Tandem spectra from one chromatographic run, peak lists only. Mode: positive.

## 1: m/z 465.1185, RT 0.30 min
strong (>30%): 162.0697 163.0208 337.1171 401.1180
medium (5-30%): 105.0416 136.9975 142.9904 163.0547 163.0737 189.0004 209.0618 253.0913 271.0482 303.0775 309.0815 317.0938 338.1181 386.0956 402.1217 403.1164 465.1174
weak (<5%): 135.0555 147.0531 164.0261 179.0138 180.0200 194.0722 201.0039 220.0823 239.0737 310.0924 318.0958 403.2177 406.2119 450.0959 463.2251

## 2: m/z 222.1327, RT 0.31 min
strong (>30%): 147.0446 162.0697
medium (5-30%): 91.0236 93.0397 115.0271 117.0429 119.0460 120.0538 121.0381 134.0717 144.0572 145.0413 146.0369 160.0538 163.0733
weak (<5%): 94.0355 103.0254 105.0412 118.0396 132.0557 135.0554 145.0599 148.0479 161.0611

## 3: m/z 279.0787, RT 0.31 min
strong (>30%): 108.0163 124.0610 155.9891 162.0697 186.0138 204.0264
medium (5-30%): 92.0192 95.0302 121.0381 122.0451 125.0638 134.0714 144.0569 147.0444 213.0960 218.1011 279.0792
weak (<5%): 93.0257 94.0353 105.0408 107.0324 109.0198 110.0321 117.0438 123.0513 125.0464 135.0553 145.0414 146.0374 156.9903 160.0546 161.0621 163.0725 205.0299 206.0235 214.1011

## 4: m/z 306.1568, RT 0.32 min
strong (>30%): 105.0413 160.0539 162.0696 222.0927 230.1384 248.1499
medium (5-30%): 106.0452 107.0577 109.0366 117.0432 119.0586 121.0375 132.0557 134.0701 135.0559 137.0363 145.0412 146.0431 146.0736 147.0506 159.0498 161.0390 161.0602 174.0696 185.0876 188.0498 188.0893 202.1409 206.0634 220.0466 220.0769 238.0605 245.0802 249.1526 304.1430 306.1585

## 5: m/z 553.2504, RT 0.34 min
strong (>30%): 244.1161
medium (5-30%): 162.0696 184.0539 245.1192 288.1087
weak (<5%): 289.1125

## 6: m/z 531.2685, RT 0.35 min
strong (>30%): 162.0698 206.0636
medium (5-30%): 163.0729 207.0671
weak (<5%): 134.0718 144.0575 147.0446

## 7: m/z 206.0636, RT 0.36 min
strong (>30%): 91.0238 94.0352 115.0272 118.0386 119.0460 134.0720 144.0574 146.0368 147.0446 162.0696
medium (5-30%): 77.0057 79.0214 93.0388 103.0260 104.0208 105.0402 106.0367 107.0210 107.0566 108.0278 116.0324 117.0428 120.0530 121.0386 130.0392 132.0557 133.0633 135.0194 143.0495 145.0418 145.0611 148.0480 160.0541 161.0607
weak (<5%): 80.0177 135.0753

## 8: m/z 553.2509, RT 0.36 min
strong (>30%): 244.1163
medium (5-30%): 162.0697 184.0540 245.1193 288.1088
weak (<5%): 289.1141

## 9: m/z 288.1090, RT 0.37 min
strong (>30%): 105.0414
medium (5-30%): 79.0214 103.0253 162.0706 184.0547 187.1038 244.1160
weak (<5%): 91.0234 106.0439 117.0435 119.0587 121.0746 144.0593 146.0748 200.1127 286.2049

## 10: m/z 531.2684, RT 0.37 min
strong (>30%): 162.0697 206.0637
medium (5-30%): 163.0730 207.0673
weak (<5%): 134.0718 144.0569 145.0426 147.0450 267.1065 468.2531

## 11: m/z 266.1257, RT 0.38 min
strong (>30%): 147.0447 162.0697
medium (5-30%): 117.0432 119.0463 120.0537 121.0384 134.0716 144.0573 145.0416 146.0376 163.0727 206.0637
weak (<5%): 91.0241 93.0397 94.0350 115.0276 118.0398 132.0556 135.0562 135.0746 148.0477 160.0544 161.0619

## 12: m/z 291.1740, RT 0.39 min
strong (>30%): 105.0414 291.1741
medium (5-30%): 103.0256 106.0447 187.1037
weak (<5%): 79.0221 188.1064

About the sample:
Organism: Moorena bouillonii
Instrument: impact HD
Shrimp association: nonshrimp
Latitude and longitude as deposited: 13.44 N, 144.64 E
Material: cyanobacterial biomass
Setting: Guam
Extract: dichloromethane-methanol (2:1)
Project: Moorena bouillonii extracts
Keywords: Cyanobacterium, Moorena bouillonii
MassIVE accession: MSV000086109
